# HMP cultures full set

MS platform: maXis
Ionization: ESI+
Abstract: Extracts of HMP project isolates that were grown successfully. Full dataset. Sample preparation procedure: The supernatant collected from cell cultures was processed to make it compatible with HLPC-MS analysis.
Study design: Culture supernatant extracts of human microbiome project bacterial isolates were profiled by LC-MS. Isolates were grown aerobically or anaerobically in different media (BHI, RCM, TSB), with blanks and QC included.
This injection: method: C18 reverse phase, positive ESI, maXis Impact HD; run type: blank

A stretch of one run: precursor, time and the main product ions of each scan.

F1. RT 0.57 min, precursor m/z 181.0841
181.0836  999
123.0402  252
123.0814  252
131.9760  70
111.0792  51
164.0770  51
137.1012  49
144.9611  48
153.0023  48
111.0493  46
140.0653  46
123.1113  44
115.9429  41
159.9663  40
96.9723  37
159.0197  37
177.9727  35
125.0205  33
163.0128  32
109.0295  30
113.9624  30
119.0749  30
170.9557  30
112.9631  27
141.9547  27
158.0439  27
150.9834  17

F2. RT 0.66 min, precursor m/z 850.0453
807.9996  999
245.9325  165
675.9761  143
850.0406  132
228.9032  106
359.9450  99
167.9359  92
127.9891  80
655.9735  76
328.9662  64
563.9674  62
808.9966  58
319.9269  56
809.0262  56
471.9893  55
248.9140  52
656.9847  50
368.9673  49
241.9674  47
494.7124  45
807.8246  45
334.8936  44
583.9612  44
487.7923  42
500.9859  42
566.1026  42
232.9112  39
361.9441  39
456.7874  39
523.9959  39
532.9155  39
544.0216  39
357.9439  38
468.2858  38
743.8955  38
647.9261  36

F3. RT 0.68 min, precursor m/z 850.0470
808.0031  999
675.9788  229
245.9350  194
809.0048  179
563.9742  116
431.9457  108
212.9139  71
319.9248  71
850.0513  71
225.9274  69
339.9470  69
176.0133  66
451.9540  64
655.9798  64
370.9765  61
341.9112  59
337.9449  57
298.9512  55
719.0560  54
281.0066  52
146.9965  50
454.9352  50
130.8851  47
292.9352  47
429.0849  45
560.8297  43
215.0633  42
228.9207  42
369.0021  42
266.9258  40
301.3397  40
355.0604  40
619.0717  40
619.8116  40
328.7831  36
543.9709  36

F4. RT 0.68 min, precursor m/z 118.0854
118.0859  999
97.9936  119
95.0345  82
76.0272  78

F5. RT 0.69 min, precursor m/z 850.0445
808.0016  999
808.9987  126
675.9800  109
850.0550  83
809.9990  69
245.9342  60
693.9890  54
583.9615  39
543.9660  38
343.0246  35
677.9664  33
541.9839  31
280.9492  30
369.9603  30
285.0854  29
640.8565  29
695.9893  29
93.0126  26
226.9317  25
652.8710  25
672.8409  24
747.4223  24
149.9479  23
600.7612  23
208.9245  22
292.9214  22
295.1915  22
325.9910  22
725.1121  22
251.9679  21
276.9659  21
290.0052  21
506.9851  21
340.9056  20
409.9563  20
430.0906  20

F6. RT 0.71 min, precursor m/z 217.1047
217.1043  999
149.0151  133
140.0570  117
151.0332  117
193.0065  117
130.9835  105
85.0292  93
198.1199  89
118.9420  85
155.1095  85
165.0900  85
179.1419  81
174.9908  77
135.9412  73
137.0941  73
172.1033  73
164.1436  69
198.1852  69
187.0270  65
163.0708  49

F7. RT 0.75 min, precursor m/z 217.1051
217.1054  999
193.0165  131
195.0192  131
161.0644  127
95.0842  116
123.1161  100
138.1012  100
134.0224  93
178.0561  93
182.9902  89
207.0889  81
111.0444  77
123.0453  77
143.0706  77
98.9693  73
166.9422  73
101.0631  69
134.9818  69
154.1234  69
160.9180  69
164.0324  69
215.0222  69

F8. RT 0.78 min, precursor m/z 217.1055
217.1056  999
149.0130  180
97.0610  134
155.0661  134
209.0358  130
152.9499  113
167.0227  113
130.9958  105
141.1263  101
176.9783  101
215.0089  101
137.0982  97
190.1390  97
195.0110  97
105.0331  92
154.9494  92
201.1142  92
84.9567  88
109.1011  88
135.0801  88
181.0126  88
174.9348  84
128.9505  80
200.9150  76
74.9299  67
125.0034  63
152.8991  59
192.9517  59
163.9572  46

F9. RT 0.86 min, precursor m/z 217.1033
217.1036  999
183.1044  190
195.0204  172
111.0451  147
112.9769  115
130.9926  94
199.1541  94
145.0633  81
179.0686  81
146.9937  78
159.0772  75
145.1018  72
98.9749  69
121.1066  69
135.0488  66
201.1152  66
165.0123  59
189.0304  59
177.0026  56
125.0270  53
183.9294  50
178.0096  47

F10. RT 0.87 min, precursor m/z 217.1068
217.1036  999
174.9909  158
130.9988  138
183.1051  135
200.0004  112
124.9897  105
84.9593  99
85.0658  95
151.0100  92
182.0999  92
195.0648  92
201.0619  92
139.0730  85
177.0119  85
212.9505  85
139.1081  82
149.0153  82
175.1082  82
153.0863  79
105.0365  72
186.0721  72
187.0266  72
175.0191  69
192.9964  69
121.1002  59
201.1086  56
165.0932  53
195.0149  53
155.0970  46
98.9738  39

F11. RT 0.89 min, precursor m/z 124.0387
124.0388  999
97.0618  293
122.0413  151
113.0342  111
78.9816  94
96.0562  91
79.0525  77
95.0835  77
77.0407  71
110.0262  71
95.0181  64
84.9584  61

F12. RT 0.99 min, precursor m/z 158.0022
106.9899  999
124.9995  323
146.9644  262
126.0494  237
128.9491  227
78.9974  197
120.0294  197
100.9910  192
98.0985  187
130.0016  161
97.0740  156
112.0274  151
135.9375  141
113.0553  126
133.0188  121
86.0908  116
93.0287  111
120.8793  111
135.0267  111
138.9574  111
152.9928  111
93.0691  106
88.9908  101
130.0885  101
139.0725  101
101.0646  96
153.9456  96
121.1184  91
158.0056  91
116.9819  86
129.0899  86
140.9814  81
99.0378  71
145.9338  55

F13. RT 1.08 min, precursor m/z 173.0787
173.0787  999
84.9583  317
122.0207  169
156.9642  119
120.9792  111
122.0040  99
170.0286  99
89.0560  95
128.9961  95
126.9972  90
149.9312  90
155.0656  90
107.9482  86
116.9825  86
142.9996  86
96.0881  82
149.9646  78
95.0803  74
131.9887  74
139.0034  74
97.0651  70
113.0610  66
157.0880  66
115.0646  58
130.9634  58
88.9473  45

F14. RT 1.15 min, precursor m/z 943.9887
943.9881  999
528.1862  56
246.0811  55
401.6908  55
404.4849  50
597.0397  50
169.0850  44
756.7999  44
545.0095  42
425.8782  38
543.9190  38
283.1576  36
192.9690  35
343.0016  35
217.0658  33
248.0191  33
424.0136  33
700.7800  33
421.0027  32
451.9627  32
474.8238  32
648.4012  32
649.3035  30
753.8525  30
251.1628  29
323.1590  29
356.9809  29
429.7362  29
850.0394  29
926.4410  29
472.8414  27
668.7437  27
723.2662  27
908.5797  27
940.9872  27
132.9831  26

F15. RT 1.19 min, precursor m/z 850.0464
808.0004  999
809.0038  203
675.9962  142
246.9213  118
563.9648  118
543.9727  109
850.0461  101
809.9974  99
245.9338  95
807.9305  95
561.9794  91
355.0661  85
564.0074  83
148.9904  69
264.9341  63
234.8990  61
315.0164  61
166.0373  57
258.9705  57
254.9620  55
451.9573  55
559.7896  53
627.9584  53
783.7926  53
418.7952  51
523.9506  51
232.0679  49
359.9442  49
544.9573  49
675.0786  49
322.9363  47
324.9297  47
676.9757  47
694.8007  47
809.2179  47
247.9386  45

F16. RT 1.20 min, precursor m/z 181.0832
181.0846  999
159.9688  440
123.0786  335
141.9563  234
97.9666  148
157.9758  141
113.9717  130
123.0527  119
147.0791  119
172.0342  115
93.0219  112
119.0871  108
164.1070  97
119.0179  90
122.0370  83
146.1051  83
154.0998  83
149.0110  76
153.9550  76
165.1297  76
174.0423  72
140.9775  69
163.9377  69
121.0943  65
126.0609  65
139.0322  65
153.0071  65
176.9699  65
106.9434  61
139.9635  61
159.0423  61
138.0590  43

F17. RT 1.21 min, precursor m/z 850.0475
808.0012  999
850.0594  257
808.9927  230
247.9342  134
243.9392  113
245.9375  107
675.9667  90
451.9301  74
248.9077  72
563.9534  72
807.9252  65
716.7972  60
808.0927  58
228.9034  55
319.0106  55
301.0088  51
316.9323  51
123.0373  49
227.9300  49
301.0684  49
456.9510  49
173.9990  47
236.9565  47
694.9910  47
185.9503  46
293.1338  46
493.0103  46
80.9459  44
372.0898  44
646.0370  44
163.9858  42
225.0758  40
362.0527  40
700.6987  40
810.0027  40
306.8659  39

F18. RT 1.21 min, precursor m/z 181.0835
181.0824  999
95.0859  231
159.9674  227
124.0406  211
123.0385  191
157.9759  191
123.0792  171
102.9462  143
124.0871  143
122.0548  139
121.0401  135
145.0004  131
112.9691  127
139.9856  115
168.0574  115
136.9485  107
179.0398  107
107.0814  103
118.9615  103
137.0711  103
141.9587  103
175.0292  103
121.0681  100
162.9963  100
172.9496  92
84.9586  88
123.1187  88
126.9970  88
148.9784  88
160.0978  88
157.0041  84
176.9695  76
114.0242  72
120.0821  68
114.9346  64
177.9801  60

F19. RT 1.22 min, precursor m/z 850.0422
807.9955  999
675.9875  112
809.0038  109
245.9364  74
246.9163  70
320.9223  64
451.9513  64
254.9709  59
850.0375  53
563.9615  49
494.7851  47
146.9899  46
289.0066  46
317.9341  46
368.8840  46
149.9444  44
248.9150  44
436.9387  41
129.0524  40
320.9670  39
350.8143  39
408.9327  39
635.9594  37
740.8424  37
543.9425  36
808.2553  34
291.8141  33
344.9350  33
460.8927  33
788.7659  33
267.1188  31
431.9449  31
448.0833  31
656.9703  31
691.3640  31
714.7323  31

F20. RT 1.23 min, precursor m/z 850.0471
807.9979  999
675.9807  205
245.9358  148
850.0572  121
236.9601  99
809.0023  92
676.9865  75
232.9234  70
244.9279  62
359.9483  60
289.9808  59
363.9451  57
452.9527  57
355.0807  56
153.0098  52
338.1765  52
226.0047  51
451.9577  51
394.8449  49
200.9572  48
227.9237  45
185.9475  43
243.9444  43
411.9470  43
679.8373  41
340.9165  40
369.2824  40
376.9413  38
442.9938  38
549.7748  38
563.9738  38
175.9864  37
469.9566  37
592.0608  37
611.3273  37
734.8972  37

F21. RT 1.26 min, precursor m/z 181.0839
181.0851  999
123.0805  284
159.9677  235
123.0397  225
149.0143  131
136.0474  118
123.0135  104
158.0302  104
147.0199  101
159.9348  98
95.0906  91
157.9728  85
141.9629  82
137.0571  75
113.9666  72
97.9918  69
140.9620  69
161.0926  69
164.9813  62
99.9440  59
132.0428  59
162.1001  59
163.0720  55
131.9708  36

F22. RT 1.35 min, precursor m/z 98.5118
96.0082  999
87.0014  229
79.0196  208
77.0115  177
88.0208  177
90.9478  130
82.9988  121
81.0313  117
89.9324  69
87.0289  65

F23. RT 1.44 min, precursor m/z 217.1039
217.1025  999
123.0647  192
177.0078  135
188.0798  125
123.0187  120
150.0291  115
195.0225  106
88.0464  101
183.0997  101
194.9491  91
125.0334  86
134.9751  86
125.9844  82
178.9771  82
175.0228  67
151.9339  58
180.1437  53

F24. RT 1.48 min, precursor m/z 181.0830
181.0822  999
159.9702  757
123.0798  657
176.9777  266
159.0688  214
123.0392  190
93.0729  171
164.1038  171
121.0955  166
89.0212  162
113.0317  147
163.0723  143
159.0491  138
90.9487  133
165.0479  133
105.9341  128
111.9644  124
116.9544  119
123.1155  119
143.9947  119
148.9730  114
153.1324  109
175.0353  109
160.0329  105
97.9693  100
163.1567  100
122.0435  86
157.9751  86
141.9569  81
168.0296  81
139.9662  76
156.9884  76
161.0106  71
164.9950  71
124.0811  52

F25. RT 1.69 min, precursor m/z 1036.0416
943.9930  999
115.0345  448
945.0009  357
526.5037  205
752.6761  170
945.9854  166
149.0109  132
452.9402  118
922.0038  114
526.4601  111
728.0223  111
527.5099  108
716.7899  104
183.0246  101
219.0936  101
451.5137  101
776.5605  94
209.0727  90
355.0638  90
417.8611  90
628.2286  87
706.8032  83
361.0571  80
430.8081  76
692.7902  76
297.1348  73
762.3288  73
808.0216  73
150.0164  69
207.0261  69
808.7472  69
353.1595  66
511.9833  66
742.9050  66
130.9985  62
244.9269  62

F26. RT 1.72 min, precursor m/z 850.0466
807.9996  999
809.0018  280
850.0501  205
675.9855  144
135.0059  110
245.9383  104
695.9922  100
248.9285  77
299.9303  71
228.9120  69
563.9708  65
686.2389  63
185.0554  57
543.9769  57
604.9440  55
257.9975  53
300.9317  53
327.9983  53
341.0280  53
432.8185  53
254.9669  51
452.9500  51
602.8389  51
176.0598  49
261.9523  49
734.7059  49
246.9139  47
320.0025  47
426.9359  47
492.8359  47
654.9617  47
693.9863  47
210.0862  45
314.9488  45
369.7623  45
103.0382  43

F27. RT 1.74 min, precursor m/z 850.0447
807.9972  999
809.0070  236
850.0458  211
245.9351  110
317.9409  65
371.1033  61
675.9753  55
655.9368  54
810.0145  54
543.9669  50
675.9476  50
285.0066  49
338.0060  49
655.9701  49
550.9277  47
353.9225  46
360.8126  46
372.0746  46
695.9843  46
267.0239  44
182.9645  42
246.9192  42
809.9657  42
498.9410  41
195.0602  39
338.1566  39
286.0136  38
318.0097  38
355.9678  38
469.9799  38
555.9386  38
656.8444  38
808.9208  38
175.9842  36
604.8374  36
340.8944  35

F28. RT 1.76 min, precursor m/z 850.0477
808.0050  999
850.0435  173
808.9919  155
675.9747  94
245.9415  91
248.9164  77
563.9682  68
655.9635  61
236.9621  59
319.9232  58
808.9326  49
339.9355  47
116.0086  45
131.9603  45
467.0472  45
808.3724  45
225.9293  42
235.9791  42
258.9641  42
317.9452  42
145.9344  41
480.0247  39
676.0679  39
266.9269  38
285.0082  38
431.9285  38
564.0167  38
249.1043  36
259.1341  36
435.9351  36
300.9005  35
166.9437  33
237.9683  33
247.9321  33
358.9341  33
399.1190  33

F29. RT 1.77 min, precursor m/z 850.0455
808.0031  999
245.9319  136
850.0553  133
809.0060  129
247.9326  112
675.9820  100
246.9204  90
563.9634  76
319.9456  63
676.9560  58
305.0755  51
799.6618  51
440.0389  49
694.0004  49
378.9677  48
809.9802  48
182.9643  46
244.9270  46
288.0063  46
449.9622  46
564.9543  46
808.1418  44
167.0462  42
175.9881  42
194.0030  42
628.5555  42
236.9565  41
346.9745  41
371.1148  41
634.7759  41
655.9666  41
696.9919  41
784.7272  41
210.9057  39
409.9477  39
807.9172  39

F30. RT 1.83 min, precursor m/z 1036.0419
943.9824  999
115.0358  688
526.5034  463
945.0111  319
355.0722  159
527.0088  141
765.8908  138
794.8483  109
863.2761  105
921.9880  105
116.0684  101
699.8505  101
281.0615  90
732.9180  90
944.9255  83
194.0382  80
341.0146  80
386.4627  80
498.9782  80
678.0104  80
854.7709  80
454.8907  76
574.7821  76
943.8717  76
954.0604  76
985.2330  76
639.3088  72
833.3224  72
926.4745  72
577.0952  69
1013.9318  69
592.7719  65
614.8575  65
670.6241  65
149.0214  62
682.7545  62

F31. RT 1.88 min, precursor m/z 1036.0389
943.9929  999
526.5036  448
115.0350  378
945.0016  302
527.0140  139
789.9913  139
922.0219  126
527.5088  123
130.9972  120
526.9836  120
401.8448  113
503.0833  106
739.9190  96
970.5480  96
786.8290  93
536.1634  90
545.9612  90
920.8926  90
584.9797  86
502.0676  83
560.3022  83
697.9342  80
547.0194  76
554.7699  76
572.5272  76
634.9106  76
809.8535  76
132.0076  73
383.8420  73
503.9116  73
545.4921  73
672.7881  73
734.6338  73
923.0132  73
221.1154  70
774.8099  70

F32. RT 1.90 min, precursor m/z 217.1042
217.1050  999
111.0436  176
199.9977  141
185.0706  138
109.0340  120
137.0330  117
125.9869  102
165.0079  102
145.0474  95
166.0412  95
212.9598  92
154.0919  85
185.0324  85
155.0742  81
143.0689  71
167.0226  71
175.9856  67
141.9593  64
201.1133  64
157.0482  53

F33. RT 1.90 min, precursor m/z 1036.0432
943.9935  999
526.5037  471
115.0356  444
944.9953  241
167.0563  144
134.9876  140
494.8891  127
688.6719  117
758.8102  117
526.4291  97
527.5287  97
561.9702  97
944.1352  97
532.8414  94
724.0585  94
802.4167  90
116.0403  87
519.8967  87
542.6762  87
132.9881  80
185.0975  80
307.0446  80
291.9377  77
320.9110  77
345.9704  77
461.9063  74
527.0003  74
705.1331  74
1010.7255  74
140.0680  70
223.0524  70
239.0963  70
299.0595  67
478.9714  67
876.4066  67
881.8170  67

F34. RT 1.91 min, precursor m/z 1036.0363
943.9885  999
526.5074  490
115.0366  312
944.9960  265
527.0043  172
131.0015  142
922.0092  120
355.0691  102
490.0184  97
527.0823  85
714.2318  85
979.9844  72
944.4779  70
527.1354  67
583.6400  67
890.5245  62
275.1222  60
463.8224  60
573.0169  60
395.4788  57
211.0907  55
780.7201  55
149.0103  52
299.0601  52
330.9373  52
496.9301  52
634.7736  52
743.8452  52
884.6391  52
431.0836  50
552.8164  50
386.8710  47
453.9612  47
572.5229  47
745.7128  47
116.0707  45

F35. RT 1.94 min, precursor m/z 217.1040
217.1070  999
183.0984  200
144.0609  159
113.0372  150
157.0085  150
81.0688  145
196.9266  145
119.0849  141
84.0901  136
121.0624  136
181.9144  136
189.0809  132
171.0324  127
182.1068  127
109.1013  123
199.1167  123
194.1041  109
139.1119  104
167.0174  104
113.0595  100
177.0044  91
213.0023  91
111.0457  86
211.1545  82
194.9382  73
182.0619  64
176.9206  54

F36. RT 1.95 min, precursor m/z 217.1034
217.1032  999
190.0755  174
123.0764  140
127.0750  121
180.1095  121
140.9985  116
114.0628  111
209.0233  106
163.0299  101
156.1011  97
159.0306  97
183.0719  92
197.9026  92
117.0659  87
137.1322  87
177.0065  87
107.0873  82
212.9308  82
162.0088  63
183.1034  53

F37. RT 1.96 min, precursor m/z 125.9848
84.9597  999
81.0713  212
85.0623  117
84.9922  95
98.9750  88
85.0324  74
84.0425  71
85.9631  64
102.9698  64
97.0534  49
111.9922  46

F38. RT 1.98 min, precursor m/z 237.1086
237.1123  999
151.0873  256
180.1066  237
219.0999  199
167.0238  194
179.1147  166
164.0637  151
179.0845  142
97.0276  137
178.0565  137
191.1084  123
212.9498  123
123.0780  109
213.9558  109
118.9975  104
143.0702  104
183.1041  104
133.9453  99
134.9440  99
159.1109  85
200.9259  80
210.9482  80
129.9711  62
145.9611  62

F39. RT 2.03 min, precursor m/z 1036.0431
943.9853  999
526.5073  545
115.0358  390
945.0104  131
922.0012  111
817.7523  97
167.0200  89
149.0414  75
150.0170  75
471.0903  75
234.9976  72
293.1371  72
356.0743  72
814.4087  67
352.8998  64
525.9224  64
789.9773  64
864.2183  64
265.0981  58
903.7115  58
528.5068  56
729.9185  56
944.1601  56
589.5361  53
678.9399  53
898.8588  53
429.0855  50
879.7733  50
890.6484  50
982.7927  50
575.8947  47
649.1281  47
706.8452  47
933.0361  47
1033.2142  47
293.1734  45

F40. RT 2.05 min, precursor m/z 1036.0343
943.9896  999
526.5059  179
527.0089  151
115.0364  128
944.9806  128
540.8402  68
777.8969  68
209.0846  66
291.1189  64
891.7966  64
531.4843  60
922.0145  60
130.9998  57
380.1222  57
923.0125  57
329.9157  55
470.8704  55
660.6975  55
300.0646  53
954.0270  53
292.1576  51
409.9336  51
442.5036  51
776.6167  51
874.9462  51
527.5079  49
945.9725  49
167.0569  47
305.1370  47
453.9637  47
640.3056  47
922.7617  47
150.0139  45
251.1061  45
321.9027  45
360.0290  42
